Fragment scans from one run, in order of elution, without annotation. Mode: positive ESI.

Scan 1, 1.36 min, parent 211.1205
84.9566 41
95.0501 100
107.0902 59
115.0619 38
137.0943 100
156.8990 29
167.0636 38
172.0852 67
185.0533 23
194.0391 37
194.1322 22

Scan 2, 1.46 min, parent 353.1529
153.0903 15
165.0563 6
194.0046 11
251.0593 21
270.9710 11
279.1387 11
285.1597 2
336.2151 15
337.1226 16
337.2366 7
353.1544 100

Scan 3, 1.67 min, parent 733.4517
86.0925 1
267.1397 2
376.2144 2
380.2201 3
380.2455 2
461.3003 2
518.2579 1
589.3699 2
617.3616 2
688.4379 2
715.4623 1
716.4197 1
717.4569 1
733.4590 100

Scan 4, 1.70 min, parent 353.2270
84.0865 1
133.0649 7
144.8688 1
149.0896 4
196.1022 1
215.0430 9
223.0788 3
225.1235 4
231.1171 5
231.1502 2
317.1998 6
329.0351 3
335.2216 8
353.2287 100

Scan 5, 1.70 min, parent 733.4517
140.0771 2
304.1162 1
315.1712 4
407.1989 2
461.3023 2
593.2491 2
664.4958 3
731.2173 1
733.4554 100

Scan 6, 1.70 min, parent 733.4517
168.0976 2
373.1927 3
374.1883 1
454.1925 7
489.2762 2
545.1873 3
615.3381 4
660.2772 3
729.4082 1
730.9592 1
733.4586 100

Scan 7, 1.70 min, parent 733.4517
363.2334 3
366.2074 4
388.1348 6
405.1153 3
473.2314 10
507.3318 7
576.3504 7
589.3568 12
617.3509 4
632.3615 14
715.4366 5
715.4682 8
729.6324 3
733.4552 100

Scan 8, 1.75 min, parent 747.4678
455.1813 1
600.2529 1
747.4756 100

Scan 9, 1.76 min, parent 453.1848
57.0294 25
166.1171 12
169.0713 11
210.1028 9
233.0723 8
243.0593 14
267.1027 22
295.1144 11
303.1198 11
304.1140 14
319.1107 21
320.1060 8
323.1441 11
453.1866 100

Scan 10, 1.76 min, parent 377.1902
89.0583 100
150.0876 30
216.0940 18
239.1501 19
251.1299 18
253.2118 34
293.1425 53
347.2221 2
360.1014 59

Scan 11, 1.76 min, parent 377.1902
89.0584 21
90.0645 15
110.1093 31
155.0888 18
164.1036 10
173.0968 21
203.1049 10
211.0891 12
233.0561 10
296.2547 23
304.9406 16
361.1955 8
362.2047 9
377.1873 100

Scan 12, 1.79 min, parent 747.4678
246.1415 7
247.1043 3
377.2077 6
396.2177 6
399.1859 2
418.9910 2
431.1953 1
456.8246 2
630.2494 1
690.1423 2
702.4498 6
729.4720 3
730.4077 1
747.4752 100

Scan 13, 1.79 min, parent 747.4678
112.0762 10
148.9331 7
179.0375 5
301.1493 9
323.0854 5
366.2062 6
377.2079 10
392.2113 8
394.2276 5
489.3056 6
604.3562 6
617.1143 6
702.4581 7
747.4738 100

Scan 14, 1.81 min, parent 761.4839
236.1339 1
534.3472 1
761.4913 100

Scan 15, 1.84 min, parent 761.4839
118.0829 6
220.1358 5
229.1964 4
275.1068 4
380.2199 4
387.3594 4
390.1415 4
409.1355 5
491.2565 4
518.2564 4
617.3852 4
649.3768 4
693.1157 5
761.4871 100

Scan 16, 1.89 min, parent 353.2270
84.0436 12
109.0990 17
124.1200 17
151.0344 13
161.0980 10
170.0441 8
202.0624 9
245.0535 9
296.1600 8
307.1434 8
313.1721 9
335.2244 14
337.2213 13
353.2296 100

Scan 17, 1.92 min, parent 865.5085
451.1450 1
833.9905 1
860.9028 1
861.4535 1
865.5154 100

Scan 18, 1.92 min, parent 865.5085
512.2741 1
562.9626 1
730.4474 1
747.4730 3
748.4709 1
848.4851 1
850.5378 1
865.5135 100

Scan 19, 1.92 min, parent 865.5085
121.0343 2
152.0374 1
353.1749 1
461.2948 2
512.2929 2
589.3856 1
688.4330 1
689.4390 1
747.4641 6
748.4686 2
749.4552 1
847.5125 1
848.4810 2
865.5132 100

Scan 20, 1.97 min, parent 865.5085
463.2549 1
512.2913 1
523.2633 2
603.3785 1
688.4730 1
747.4673 8
748.4853 2
825.8328 1
827.4520 1
862.2314 1
865.5146 100

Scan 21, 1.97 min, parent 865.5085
691.8849 1
707.0379 1
747.4687 45
748.4714 24
801.1179 1
846.4516 2
861.3210 1
865.5151 100

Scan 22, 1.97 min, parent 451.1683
87.0412 9
175.1294 2
203.1238 5
211.1069 2
312.7249 2
318.0343 8
332.1020 5
354.1763 6
382.1962 2
417.3398 5
425.3133 4
426.3052 1
435.2399 4
451.1716 100

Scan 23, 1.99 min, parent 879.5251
598.2863 1
734.3997 1
761.4948 1
862.4796 1
879.5322 100

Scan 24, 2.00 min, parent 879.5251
265.0848 1
453.1829 1
496.2253 1
512.2797 1
607.5566 1
761.4824 1
762.2859 1
876.8793 1
879.5314 100

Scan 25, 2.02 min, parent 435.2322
269.1880 1
326.8181 1
414.3494 3
435.2332 100

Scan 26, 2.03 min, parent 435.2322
79.0100 62
119.0761 20
133.0603 25
135.0754 23
163.1033 16
183.0721 19
195.1103 39
207.0980 34
215.0951 32
303.1223 28
304.1225 15
317.1615 41
318.1677 19
435.2311 100

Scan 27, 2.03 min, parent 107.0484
51.0196 33
53.0375 7
55.0132 36
56.0199 6
63.0204 11
64.0312 7
65.0341 28
68.0442 5
77.0342 100
78.0425 10
79.0516 12
91.0497 38
92.0543 6
105.0653 23

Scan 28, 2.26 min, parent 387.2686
55.0545 64
93.0667 100
107.0830 32
117.0704 16
163.1283 37
171.0200 32
193.0579 22
230.1090 71
294.7883 24
316.0058 5
344.3224 15
349.1058 17
387.2656 59

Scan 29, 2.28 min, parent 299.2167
85.0999 6
172.9554 22
282.2712 6
284.1332 2
299.2183 100

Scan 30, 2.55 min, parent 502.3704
71.0759 5
89.0480 4
133.0781 7
166.0795 8
177.0974 3
203.1671 5
211.1261 3
248.1900 3
359.1930 17
360.1926 3
485.3373 75
486.3395 19
487.3404 7
502.3648 100

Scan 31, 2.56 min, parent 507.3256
67.0030 15
82.9976 7
89.0455 7
111.0293 8
127.0259 12
167.0935 7
171.0528 11
188.0691 7
215.0724 5
230.0927 5
243.1114 14
287.1322 6
381.1743 9
507.3202 100

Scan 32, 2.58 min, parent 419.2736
57.0607 39
82.9965 63
97.0099 20
109.0869 34
111.0345 53
111.1073 32
112.0372 82
142.0441 47
155.0498 100
199.0861 27
236.2744 10
254.1371 3

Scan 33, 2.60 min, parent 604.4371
71.0800 3
89.0498 2
117.0823 5
123.1025 2
133.0747 6
134.0756 2
165.0764 6
177.0943 2
242.2734 4
305.2293 2
447.2541 3
587.4070 11
588.4052 6
604.4359 100

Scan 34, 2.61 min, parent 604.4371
57.0609 81
59.0490 16
71.0749 51
85.0910 89
86.0934 11
87.0353 16
89.0494 100
115.0652 11
121.0529 41
133.0750 39
135.0714 13
147.0742 12
261.2104 33
305.2319 20

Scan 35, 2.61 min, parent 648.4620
87.0344 5
88.0367 4
89.0496 5
91.0623 7
133.0764 7
177.1017 11
237.1336 5
281.0400 4
349.1479 4
395.1837 8
491.2711 4
631.4288 11
632.4247 5
648.4619 100

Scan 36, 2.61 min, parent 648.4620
57.0587 16
87.0340 31
89.0486 100
131.0625 28
133.0742 53
175.0848 24
177.1028 35
221.1313 15
242.2689 65
305.2371 26
350.2568 16
631.4338 40
632.4351 17
648.4628 48

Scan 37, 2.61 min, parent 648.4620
57.0588 9
71.0742 23
85.0925 32
87.0320 34
89.0500 100
105.0598 15
121.0508 15
133.0740 29
134.0753 9
193.1082 14
242.2732 10
261.2093 27
279.1503 8
305.2352 14

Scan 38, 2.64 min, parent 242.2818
57.0674 27
71.0794 2
85.0994 6
159.1087 3
198.0877 2
242.2800 100

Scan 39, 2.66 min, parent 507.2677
71.0867 73
89.0549 51
96.0127 44
125.0154 80
133.1018 85
134.1011 51
147.0819 29
175.1048 64
217.1618 70
241.1490 19
273.1060 29
282.2747 100
311.1666 36
359.1840 60

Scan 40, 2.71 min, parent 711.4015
117.0882 1
152.8329 1
277.7639 1
655.3719 2
679.6543 2
686.5035 1
707.0853 1
707.1956 1
707.9777 1
711.4081 100

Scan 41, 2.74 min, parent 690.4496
307.2050 14
347.2175 8
543.2773 8
561.3032 22
563.2739 12
599.3536 24
600.3563 12
601.3702 10
617.3705 37
618.3734 34
672.4174 11
673.4219 16
675.3997 8
690.4564 100

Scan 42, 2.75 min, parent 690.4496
83.0485 34
84.0551 14
85.0275 69
87.0414 14
117.0929 13
119.0880 13
161.0947 12
219.1710 29
221.1179 100
267.1198 24
323.1913 13
395.2480 34
396.2456 17
543.2974 17

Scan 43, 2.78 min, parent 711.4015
318.2720 1
364.0053 2
399.0560 1
500.1551 1
501.3180 2
621.3221 2
650.3415 2
658.3178 1
667.3612 1
694.2545 2
694.4641 2
711.4086 100

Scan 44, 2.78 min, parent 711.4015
59.0585 2
95.0840 7
99.0754 2
153.0855 3
205.1416 2
260.1743 2
345.2221 2
371.2321 4
657.3368 3
658.3165 2
665.3620 2
693.5168 2
696.6665 2
711.4069 100

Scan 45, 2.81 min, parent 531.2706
111.0416 5
119.0849 100
120.0863 4
133.0637 8
135.0812 4
229.1202 3
279.1154 4
295.1140 3
307.1148 9
397.2061 6
398.2138 3
411.1765 9
412.1850 4
531.2743 68

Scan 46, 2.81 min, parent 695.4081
102.1069 1
114.0652 1
317.1671 1
695.4161 100

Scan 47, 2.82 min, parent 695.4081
59.0492 1
306.0860 1
386.1963 1
411.2027 1
412.2557 1
468.4314 1
695.4159 100

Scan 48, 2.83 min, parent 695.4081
403.1346 1
461.2763 2
663.2214 2
691.5500 2
695.4104 100

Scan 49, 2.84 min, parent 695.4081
59.0601 5
119.0865 3
199.1769 4
361.3444 1
456.3378 2
460.9662 2
481.2790 1
551.3316 2
574.3422 2
642.2409 2
680.6543 1
691.1227 2
695.4115 100

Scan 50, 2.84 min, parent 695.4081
130.1551 5
134.0828 4
145.0408 4
154.0453 12
164.0043 6
203.1509 5
228.0643 5
256.2594 7
379.2445 4
401.2331 6
407.1977 6
537.9470 5
639.3325 8
695.4178 100

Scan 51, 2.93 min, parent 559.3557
72.0810 24
86.0994 100
89.0757 33
121.0701 22
129.0661 22
193.1194 29
228.0704 49
232.1294 26
303.1166 32
308.2895 27
335.0573 26
421.2914 23
515.3405 20
542.0897 55

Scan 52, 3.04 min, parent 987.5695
237.7356 1
679.6541 1
791.4603 1
797.0634 1
818.2106 1
839.2662 1
851.0840 1
931.5018 1
942.5602 1
953.4967 1
981.6093 1
983.4193 1
985.6435 1
987.5818 100

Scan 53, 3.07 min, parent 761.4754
761.4825 100

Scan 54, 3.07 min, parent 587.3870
131.0614 29
587.3937 100

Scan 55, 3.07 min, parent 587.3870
175.0648 6
198.0827 14
239.2327 18
572.4869 8
584.2117 7
587.3847 100

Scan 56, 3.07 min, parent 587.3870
137.0943 100
191.0889 71
195.1002 18
281.0357 40

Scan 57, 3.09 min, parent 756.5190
153.0881 1
154.0938 2
185.1180 1
254.1911 1
324.9760 3
335.2170 2
401.2620 1
418.2698 1
447.2950 1
671.4418 3
689.4633 3
690.4616 2
691.4503 1
756.5276 100

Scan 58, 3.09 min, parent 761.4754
91.8755 1
761.4821 100

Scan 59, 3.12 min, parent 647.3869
343.3162 7
611.3950 11
647.3870 100

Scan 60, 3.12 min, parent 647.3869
129.0961 16
260.1317 48
262.1711 17
313.7482 24
350.1471 8
407.2668 13
435.2265 5
505.3195 18
518.3591 11
521.4090 8
528.3373 13
549.3453 9
643.5026 6
647.3817 100

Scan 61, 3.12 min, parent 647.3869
100.0807 16
109.0258 24
135.0768 20
189.0934 60
196.1012 16
280.1247 34
335.1891 26
351.1380 39
352.1374 72
393.2735 22
409.2124 24
555.3752 18
585.4410 19
647.3832 100

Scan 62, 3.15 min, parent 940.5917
271.8784 31
368.8479 33
657.4568 76
684.3781 100
887.4377 97
922.7944 42

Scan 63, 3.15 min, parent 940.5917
313.2733 12
319.2562 4
416.0323 4
593.1815 3
605.5320 5
684.3068 12
687.4478 3
760.4386 4
895.0554 6
923.7491 7
937.7092 4
937.9502 4
938.9988 5
940.5963 100

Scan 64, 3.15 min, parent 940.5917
89.0574 15
219.1747 13
317.1821 11
600.4545 11
657.4499 28
657.4926 11
659.4805 14
663.3993 11
685.3651 15
687.3823 11
784.5120 18
796.4208 11
895.8937 12
940.5997 100

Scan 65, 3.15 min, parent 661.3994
154.0812 4
191.1904 2
352.3386 1
474.4284 4
607.3887 2
607.9936 1
608.3945 3
661.4045 100

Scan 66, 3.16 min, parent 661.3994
87.0412 13
133.0677 8
157.1183 14
197.0574 5
256.0948 7
435.2232 18
454.3263 7
551.3203 17
551.3419 13
569.0599 5
607.3921 52
608.3981 5
647.3265 7
661.4066 100

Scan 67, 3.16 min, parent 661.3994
73.0269 33
87.0420 63
210.1049 20
378.2204 21
439.1877 37
439.2074 67
440.2054 25
441.1997 22
495.2707 93
496.2730 56
551.3279 51
551.3486 35
552.3492 21
661.4000 100

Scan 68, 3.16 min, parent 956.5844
277.1782 3
701.4990 1
902.4464 1
951.2631 1
953.8209 1
956.5957 100

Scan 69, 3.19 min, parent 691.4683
261.1638 2
435.2343 91
435.3114 2
436.2378 15
437.2409 10
440.2299 2
453.2430 3
454.2499 3
675.4317 3
691.4739 100

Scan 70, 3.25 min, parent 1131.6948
74.9960 2
381.1911 1
394.0916 1
938.6427 1
1087.6488 1
1125.5112 1
1126.4742 1
1126.6367 1
1131.7064 100

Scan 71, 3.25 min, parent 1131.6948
87.0398 2
101.0946 3
144.0963 1
157.1166 2
259.1718 1
283.0460 1
322.1086 2
390.2911 1
445.1223 1
856.4799 1
916.6130 1
1124.7634 1
1125.6969 1
1131.7034 100

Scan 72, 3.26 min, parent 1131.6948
57.0725 6
59.0500 5
82.0729 3
87.0416 5
101.0953 5
157.1215 3
175.1296 5
216.1927 4
242.2866 5
285.3149 4
368.8790 5
418.0315 4
487.9703 3
1131.7032 100

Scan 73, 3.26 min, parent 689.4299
188.1000 16
233.1120 1
395.2387 2
581.2242 2
671.3555 5
686.3339 1
686.4231 3
686.4774 2
686.7311 4
689.4358 100

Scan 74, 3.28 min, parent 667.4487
111.0440 19
119.0844 100
238.1154 25
273.2367 26
274.1697 42
342.7529 26
357.0717 26
369.2635 15
541.5056 17
637.1697 22
651.5381 30
653.4576 43
658.9821 18
667.4470 73

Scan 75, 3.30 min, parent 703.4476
703.1245 1
703.4575 100
703.7054 1

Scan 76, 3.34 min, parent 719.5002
395.2323 1
435.2325 11
436.2439 3
719.5059 100

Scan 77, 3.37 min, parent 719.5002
435.2328 19
714.5284 8
717.6525 1
719.5062 100

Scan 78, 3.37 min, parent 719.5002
85.1006 3
301.2699 2
385.7963 7
435.2377 60
436.2431 8
595.4315 5
719.5028 100

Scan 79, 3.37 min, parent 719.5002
57.0687 3
59.0587 6
71.0835 5
111.0781 4
295.1115 3
323.1452 4
380.0037 5
433.5331 3
435.2333 100
436.2461 29
437.2325 5
438.2524 4
453.2458 11
454.2358 4

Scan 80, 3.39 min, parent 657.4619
102.0546 3
317.1873 2
318.1435 2
521.7018 3
625.4219 2
633.9175 4
654.0502 4
655.6239 2
657.4703 100

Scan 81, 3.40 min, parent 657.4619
133.0832 4
157.0855 3
164.0700 4
221.1158 2
243.1034 4
243.2859 9
261.1092 5
432.3159 3
625.4403 7
643.5049 7
654.6294 6
657.4685 100

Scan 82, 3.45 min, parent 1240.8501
259.1618 3
859.4050 1
955.5983 3
956.5804 11
960.0999 1
974.5900 2
1008.6191 1
1021.2386 1
1036.6334 2
1119.7047 2
1175.7533 2
1192.8289 1
1233.9601 1
1240.8539 100

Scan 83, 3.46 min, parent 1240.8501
59.0494 9
203.1065 5
259.1690 31
369.1275 3
420.0175 3
637.2922 9
839.4084 5
843.5486 6
955.5787 7
956.5974 19
992.5807 4
1052.4595 6
1119.7205 3
1240.8619 100

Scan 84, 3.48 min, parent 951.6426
111.9636 1
147.0756 1
695.4108 11
695.8856 1
696.4243 2
697.4088 1
714.4149 1
795.5850 1
816.8262 1
860.3094 1
895.0105 1
930.8535 1
948.8890 1
951.6521 100

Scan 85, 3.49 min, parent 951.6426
59.0476 5
695.4118 100
696.4137 44
697.4178 8
713.4171 3
951.6540 12

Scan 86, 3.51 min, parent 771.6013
67.0537 2
95.0836 2
181.0845 2
227.1304 1
282.0516 3
420.0541 1
493.3961 1
543.4050 2
573.9774 1
739.4171 1
771.6093 100

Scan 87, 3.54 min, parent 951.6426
59.0474 9
100.0801 2
273.8776 1
651.4219 3
695.3937 7
695.4471 5
696.2681 4
769.6090 9
822.6353 4
883.7720 2
937.6453 8
947.2690 2
948.6531 1
951.6507 100

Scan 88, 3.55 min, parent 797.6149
67.0535 1
283.2654 4
327.7566 1
358.2562 6
514.3907 1
515.3701 1
552.5446 3
570.4697 1
604.4932 1
726.4258 1
793.7862 1
794.6437 1
797.6212 100

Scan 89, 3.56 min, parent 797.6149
89.0568 6
99.0800 11
283.2685 3
315.2997 6
380.1974 8
440.2615 4
513.3397 3
542.4059 5
603.5222 5
625.5312 4
725.5566 3
784.4144 5
794.8192 4
797.6202 100

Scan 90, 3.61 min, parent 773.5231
83.0877 100
233.0064 19
264.2007 13
291.2148 78
427.9141 36
429.0829 30
429.1101 96
491.2941 23
768.5639 58

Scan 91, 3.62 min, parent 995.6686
355.0687 1
711.4086 10
712.4258 1
713.3981 1
729.4370 1
741.4114 1
909.1934 1
943.6367 1
952.5854 1
961.9810 1
989.6317 1
989.7188 1
991.0850 1
995.6777 100

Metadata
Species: Antarctic bacteria
MS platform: Agilent QTOF
Study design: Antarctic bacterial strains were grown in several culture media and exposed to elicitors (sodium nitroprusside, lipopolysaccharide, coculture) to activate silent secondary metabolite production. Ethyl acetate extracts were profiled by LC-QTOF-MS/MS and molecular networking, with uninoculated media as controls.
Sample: treatment: sodium nitroprusside (SNP); medium: SCA
Data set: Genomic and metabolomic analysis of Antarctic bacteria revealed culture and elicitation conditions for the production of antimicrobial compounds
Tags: Metabolome, Antarctic, Bacteria
Repository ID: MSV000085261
